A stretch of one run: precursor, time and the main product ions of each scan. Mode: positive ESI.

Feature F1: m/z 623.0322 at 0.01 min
125.9951 153
168.0032 295
206.9644 138
228.8568 167
248.9184 129
248.9932 162
269.9326 131
287.9511 160
289.9384 111
290.0205 131
290.9283 147
291.9407 209
331.9546 318
351.9593 160
353.9549 118
373.9626 120
391.9796 115
393.9778 373
395.9668 144
413.9763 200
416.9843 107
455.9973 289
456.9803 182
475.9859 262
477.9932 300
478.9982 233
479.9798 149
540.0054 999
541.0140 100
558.0196 355
560.0205 171
603.0359 127
623.0361 631

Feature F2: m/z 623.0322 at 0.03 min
207.9924 158
244.8450 168
245.9403 121
263.9956 173
290.9327 276
331.9521 163
334.9408 121
351.9532 138
353.9577 200
393.9706 163
395.9605 229
413.9754 106
415.9738 247
455.9847 239
456.9801 217
475.9910 187
477.9903 454
478.9890 116
540.0095 676
541.0014 202
558.0137 358
623.0311 999

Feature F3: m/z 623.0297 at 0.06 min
73.0701 137
247.9340 135
287.9469 125
329.9566 125
331.9578 211
351.9596 95
352.9698 95
372.9537 91
393.9717 192
413.9761 203
414.9652 112
455.9967 152
475.9992 207
477.9881 287
478.9930 97
540.0098 999
540.9971 95
542.0035 97
558.0228 319
621.3422 144
623.0312 615

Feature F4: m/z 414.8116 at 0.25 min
145.0506 111
159.0695 68
164.9325 144
174.8960 178
176.8931 115
180.9030 415
186.9110 43
196.8754 999
198.8754 203
202.1072 47
202.8873 118
212.8483 73
216.1213 89
218.8551 82
298.8215 51
304.8340 159
322.8367 49

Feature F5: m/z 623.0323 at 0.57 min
188.0136 167
232.9209 109
243.9317 175
267.9438 109
269.9390 142
287.9439 114
290.9206 233
291.9436 271
311.9440 139
324.2437 185
329.9582 121
331.0042 220
331.9575 260
334.9347 119
350.9221 169
351.9791 147
352.9586 109
393.9682 296
394.9811 124
395.9588 202
413.9734 144
415.9785 336
416.9528 109
455.9814 425
457.9834 126
475.9910 255
476.9993 116
477.9854 354
478.9991 311
499.4400 195
540.0054 999
541.0173 109
555.2060 162
558.0165 321
623.0322 870

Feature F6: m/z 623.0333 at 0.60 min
55.8995 139
286.9469 126
289.9375 91
331.0005 128
341.4025 149
348.9475 122
353.9606 147
393.9708 242
413.9758 145
415.9631 165
416.9782 112
455.9905 141
475.9916 211
477.9860 403
478.9894 128
540.0080 999
558.0129 360
558.6749 139
623.0319 532

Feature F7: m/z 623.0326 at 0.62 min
206.9680 182
227.9310 138
290.9315 145
291.9424 115
292.9258 110
329.9523 131
330.9570 248
331.9583 190
353.9612 115
354.7716 150
354.9375 124
373.9691 164
392.0348 147
393.9687 353
394.9765 101
400.8091 150
413.9782 173
415.9745 398
416.9738 143
455.9862 101
457.9845 98
475.9915 194
477.0000 126
477.9838 211
495.9902 105
502.8261 147
540.0035 999
541.0093 138
542.0049 171
558.0152 339
559.0131 112
602.0167 199
623.0292 720

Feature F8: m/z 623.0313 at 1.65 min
149.9474 213
205.9877 173
225.2714 224
248.9180 216
267.9443 296
292.9344 220
309.0032 213
331.9651 188
349.9581 216
350.0214 234
351.0113 198
352.9356 198
393.9774 198
413.9745 198
415.9700 177
446.0408 202
452.9863 177
455.9925 205
460.9494 202
465.0556 195
475.9923 260
476.0771 177
477.9868 415
478.0328 188
479.0014 184
479.9799 191
515.8719 198
519.9977 188
540.0052 999
540.4895 220
557.9069 184
558.0162 382
590.9918 191
613.3070 209
620.0896 216
623.0345 837

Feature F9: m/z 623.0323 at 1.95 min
96.9169 143
169.0096 163
191.9590 146
205.9650 157
232.9255 166
266.3297 151
269.9492 188
270.0276 206
270.9921 177
289.9415 157
291.9352 200
298.8809 151
333.9561 163
370.9622 183
375.9698 206
391.9680 274
393.9646 351
394.9529 183
396.0400 160
411.9934 151
413.9771 234
414.0133 151
425.9367 148
435.8811 188
455.9740 160
456.0971 157
473.5433 214
475.9908 191
477.9859 460
494.0040 151
532.8593 151
540.0083 796
558.0140 656
562.1832 148
594.2390 148
623.0325 999

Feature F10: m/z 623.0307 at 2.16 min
147.9556 224
168.9655 160
186.9710 141
290.0036 158
291.9384 160
306.1201 155
311.9518 169
329.9596 144
331.9541 158
333.9527 136
352.9318 227
353.9557 238
368.9547 180
373.9588 293
393.9690 360
413.9750 216
415.9634 335
429.0023 138
432.1495 158
454.8411 166
455.9854 219
470.2698 199
473.7939 141
475.8774 136
475.9895 493
477.0620 136
477.9831 432
478.9817 191
479.9841 174
540.0079 999
541.0115 310
558.0186 504
558.0757 158
558.9986 144
602.0262 158
623.0295 794

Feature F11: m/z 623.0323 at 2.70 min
115.0370 278
123.9952 256
125.9864 226
126.0601 243
138.0541 226
188.0904 304
192.0774 313
199.0601 278
227.9586 239
245.9382 373
246.9180 230
247.9311 326
250.9103 260
287.9377 287
289.9452 365
292.8460 313
292.9243 260
312.9961 226
327.9588 252
331.9614 395
332.9345 239
353.9597 239
369.9789 269
382.8830 247
393.9743 399
415.9708 495
455.9922 812
475.9909 343
477.9854 343
479.0050 243
540.0012 999
541.0018 360
558.0195 560
564.1455 265
620.4561 291
623.0341 603

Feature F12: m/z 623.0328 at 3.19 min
107.9685 199
168.0111 263
213.0195 192
227.9708 252
247.9406 214
267.9329 259
287.9447 278
291.9421 214
292.9313 214
297.0555 207
314.8277 203
320.8629 259
325.2360 192
331.9543 398
345.0855 237
361.9176 248
372.9406 237
373.9662 207
391.9800 278
413.9737 222
415.9735 556
436.0390 263
455.9882 338
457.9826 248
476.0041 300
477.9910 282
478.9748 222
480.1240 199
483.1472 237
496.0121 252
518.0010 195
540.0013 999
541.0037 383
558.0103 631
596.0287 210
623.0278 616

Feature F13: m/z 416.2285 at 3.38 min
65.0727 127
80.9504 133
81.0720 135
87.0414 90
93.0713 135
102.0964 205
110.0771 129
115.0423 267
123.1193 293
132.1054 87
141.8352 125
145.0487 195
149.0165 127
150.9518 96
159.0663 698
160.0782 92
177.1366 127
190.0495 120
190.2222 92
202.1085 516
216.1248 999
216.1758 92
217.0769 151
217.1262 184
228.1236 92
231.1237 101
232.9678 87
239.1522 116
242.1403 105
243.1218 98
250.1173 127
255.9448 122
257.1706 116
286.9972 107
300.9047 131
416.2283 94

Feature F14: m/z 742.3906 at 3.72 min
87.0433 317
89.0600 574
91.0630 398
133.0874 993
169.0224 385
177.1446 344
179.1184 277
181.0471 378
208.0727 311
219.1290 344
241.0683 952
244.8855 338
256.8169 304
267.1054 324
304.9666 290
306.7708 324
307.9732 283
326.7754 344
339.2314 331
350.9665 290
374.9621 412
389.9005 405
394.1550 432
400.8727 290
416.7112 311
446.0281 270
450.9661 331
490.1236 466
537.3192 445
557.8363 331
565.4207 270
603.9109 338
659.3718 405
738.4746 270
740.6788 500
742.3938 999

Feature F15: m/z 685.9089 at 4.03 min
89.0618 330
95.0513 200
102.0697 115
111.0460 193
113.0606 107
132.0735 107
133.0879 999
166.0943 200
177.1119 504
177.1376 125
181.0866 105
184.1091 122
199.0972 113
206.1130 112
231.0997 115
239.1488 110
243.1199 268
245.1363 144
283.1769 172
287.1471 229
323.1778 110
327.2006 167
371.2298 122
382.2143 122
393.2067 112
395.1859 110
415.2551 249
437.2261 160
478.7875 108
481.2587 172
495.2993 163
507.2739 151
547.3384 179
611.3002 107
665.8347 107
678.4246 136

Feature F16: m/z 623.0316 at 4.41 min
110.0749 223
111.0720 199
182.9697 180
194.0492 164
219.8238 164
252.9324 189
269.0091 174
269.9358 161
273.0211 168
321.8101 155
329.9557 180
331.9641 168
351.9500 155
353.9554 295
354.9435 174
399.4250 171
411.9847 177
413.9758 645
415.9759 440
422.9955 171
475.9970 388
477.9885 319
478.0477 192
478.9948 202
494.0253 158
497.9654 161
509.5474 164
533.0971 229
540.0061 999
540.1562 164
542.0035 189
558.0079 155
559.0478 220
605.2448 223
607.1290 174
623.0335 921

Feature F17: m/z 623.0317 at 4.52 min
100.0812 207
120.0865 242
122.9923 307
127.0395 235
133.0851 200
166.0840 210
204.9705 200
222.8939 296
229.9588 200
248.9180 210
248.9744 257
268.9931 210
272.7784 203
331.9608 260
349.1776 210
350.9405 228
351.9677 275
381.0803 214
391.9758 228
393.9701 528
413.9777 214
442.8224 232
455.9888 542
457.9864 228
477.9924 760
504.9456 218
507.0428 228
533.3134 225
540.0067 999
540.9933 207
556.2085 207
558.0173 478
580.8968 218
602.0157 303
603.0223 239
623.0239 671

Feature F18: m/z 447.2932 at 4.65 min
80.9522 114
110.0751 129
132.0758 83
149.0141 77
163.8603 71
186.9955 75
193.1008 71
215.1338 120
228.9351 102
239.8846 125
247.0117 85
248.9180 69
249.1093 79
260.1086 77
262.8601 89
276.1473 135
278.8958 106
283.0074 110
284.8228 93
288.9167 100
311.8506 85
314.8804 83
318.8824 96
321.0265 83
323.0706 79
324.2149 98
324.9992 77
343.0352 89
355.9033 137
367.9437 89
372.8597 110
376.3107 96
396.3644 87
430.3252 104
445.5163 79
447.2937 999

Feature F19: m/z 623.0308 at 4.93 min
98.9925 152
125.9909 195
137.0633 145
204.9791 241
206.9132 164
237.0513 145
254.9283 179
289.9449 142
308.7570 148
351.9536 161
351.9638 133
352.9619 207
353.9597 176
364.0079 164
371.9720 139
393.9698 173
415.9785 278
416.1881 198
420.2737 161
448.8793 158
448.9172 142
455.9906 461
457.7586 189
476.0165 133
477.9841 386
481.0695 145
532.2721 210
540.0047 928
540.0923 204
558.0128 192
597.1548 152
603.0177 133
613.9030 142
617.9632 158
620.0834 189
623.0341 999

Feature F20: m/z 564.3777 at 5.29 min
120.0820 424
123.1223 339
150.0641 333
164.9280 320
182.9616 255
216.1377 196
221.1491 294
224.1656 274
256.1513 229
257.1290 339
269.1068 385
271.9939 333
283.1575 346
307.9729 209
338.9200 333
341.0128 229
347.0484 242
365.8795 333
381.9651 242
384.9857 398
395.0194 274
465.2308 150
469.1837 248
479.4351 202
484.9481 209
529.0932 261
541.2841 176
562.3143 202
564.3747 999

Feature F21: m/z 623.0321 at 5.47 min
95.1016 223
121.9913 195
126.0020 207
142.1337 244
226.1524 203
231.9132 199
257.1834 240
261.9907 301
288.9370 455
309.9649 260
315.0108 232
328.9530 297
331.9472 252
351.9757 199
368.9243 240
381.1578 248
382.2297 207
393.7724 219
393.9728 297
396.9582 240
413.9767 199
440.9212 256
453.2021 264
455.9851 309
457.0569 215
457.7328 223
457.9881 203
476.9883 211
477.9910 723
478.9771 483
529.1030 248
540.0068 999
540.9951 402
556.2975 223
558.0221 240
623.0245 861

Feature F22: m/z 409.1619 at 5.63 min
84.0904 137
101.0719 212
109.1053 126
113.9819 126
119.0909 204
121.0665 173
131.0929 159
133.1002 193
144.0669 128
149.1306 156
159.1189 145
163.1460 123
164.9336 145
171.1163 301
184.0740 114
188.9550 151
191.0264 128
197.1380 151
215.1425 173
215.2037 120
235.1284 145
257.1898 156
265.1985 114
284.2090 142
289.0991 112
309.2268 142
312.2789 114
324.2469 137
339.2717 254
345.9201 176
351.2496 140
357.2778 212
358.2846 226
376.8815 145
388.9982 145
409.1612 999

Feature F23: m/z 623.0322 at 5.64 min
115.0412 239
140.0723 246
145.0540 217
165.9713 228
186.9628 188
191.0071 192
227.9975 203
228.1236 268
228.9079 214
240.1555 253
248.9210 224
289.9466 177
300.1260 228
309.3107 257
351.9682 203
355.2451 250
390.7998 199
392.0583 188
393.9733 398
398.1590 188
406.8328 177
410.1714 177
412.1505 224
413.9726 185
463.5392 203
472.9376 206
479.7490 188
511.3263 217
538.2411 242
540.0132 293
541.0084 286
558.0192 279
612.8786 206
621.2532 214
621.4219 999
623.0328 681

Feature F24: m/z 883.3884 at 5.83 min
47.9734 73
80.9503 89
109.1052 107
158.0349 61
164.9305 93
267.0045 56
267.1994 70
324.8842 53
350.9998 61
361.1837 50
391.1887 76
397.0885 70
452.2331 98
453.0789 93
453.1876 999
453.2736 83
453.4429 67
454.1942 160
454.9807 74
455.1904 79
457.1287 62
462.8073 76
503.3027 83
552.1041 77
599.9504 64
603.5392 52
626.5208 64
629.7341 55
680.0349 74
714.6140 52
753.4352 52
791.0341 62
799.1840 71
820.9371 74
826.9454 86
866.9811 50

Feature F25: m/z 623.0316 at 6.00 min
125.9931 311
141.0975 130
168.0057 231
204.9761 133
211.9124 188
226.9781 145
240.2293 179
289.9393 166
290.9202 194
302.1266 157
305.0637 130
330.0209 185
332.9597 305
350.9738 139
353.9603 182
389.9867 157
393.9748 438
394.0365 203
396.9539 136
402.9847 142
414.0371 151
415.9684 262
418.9662 166
453.1881 185
455.9821 207
456.9821 166
470.0197 142
477.9845 315
498.9775 145
528.9747 157
529.7156 130
540.0052 999
541.0002 173
555.7629 176
558.0070 321
623.0262 990

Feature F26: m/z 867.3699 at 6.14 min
155.8261 32
183.1176 40
191.0372 31
237.8627 32
279.2375 46
415.2147 37
437.1937 110
438.1846 78
453.1667 999
453.2397 35
454.1659 260
454.9975 35
455.1708 78
457.9449 34
538.2682 46
604.6237 41
770.9908 38
771.0901 34
774.9644 44
776.0826 35
819.6672 31
865.1089 30

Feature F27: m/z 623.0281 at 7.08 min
60.9967 249
80.9521 200
125.9944 293
168.0263 293
189.0724 195
191.1170 235
227.9915 222
245.9380 204
268.9277 306
289.9543 213
290.0665 244
290.9236 266
309.9507 204
333.9506 240
354.4233 200
356.9613 249
391.9755 213
393.9762 306
394.9565 204
395.9735 209
413.9724 222
414.3163 235
455.9806 231
457.9793 448
475.9903 209
477.9929 724
478.9785 249
530.3471 213
535.0359 195
540.0039 808
540.0844 258
541.0145 355
560.0073 235
611.6536 204
621.4413 209
623.0305 999

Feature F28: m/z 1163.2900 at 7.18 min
72.9172 127
193.2499 108
198.9675 68
242.2860 999
243.2902 232
245.2122 70
258.1470 72
303.1675 103
357.9047 89
431.7446 95
576.6212 105
577.5121 49
578.1736 53
585.7070 65
594.9074 80
610.4008 89
727.2477 63
811.5782 63
813.4991 67
893.3777 84
921.9993 97
923.0120 78
990.9390 51
1005.1629 57
1037.7278 61
1040.5793 76
1045.0535 80
1047.0465 57
1048.9642 70
1073.0831 68
1125.9957 59
1142.5249 76
1161.7612 59

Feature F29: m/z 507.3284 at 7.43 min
89.0633 120
127.0371 134
135.0921 110
138.0475 110
139.1374 110
155.0653 88
163.1408 86
185.0812 94
215.0869 84
216.0997 134
246.1125 78
247.1958 86
252.9419 132
284.1887 84
285.2990 88
296.8084 62
321.1793 78
337.1001 88
370.8277 66
381.1846 192
381.3321 68
385.1714 134
399.1827 120
414.2676 88
421.2123 130
458.3110 68
460.3260 68
465.3638 66
504.2842 90
505.2712 66
505.3170 104
507.3292 999

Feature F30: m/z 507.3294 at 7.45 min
117.9958 83
124.1192 166
136.0541 441
138.0494 131
155.0704 78
162.0662 159
195.0837 65
208.1388 150
214.1524 108
230.0854 90
243.1529 95
262.2256 164
271.1753 81
285.0073 88
292.0845 95
302.1544 88
317.1844 76
321.0158 99
341.2446 125
385.1657 83
397.1642 102
413.2693 85
421.2156 67
430.0531 88
484.3842 67
487.2935 106
490.3568 55
501.5833 81
504.3607 90
505.3835 76
507.3314 999

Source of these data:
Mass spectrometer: maXis
Run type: blank
Title: CF Strains ASM Media
Tags: Cystic Fibrosis, isolates, pathogen
Accession: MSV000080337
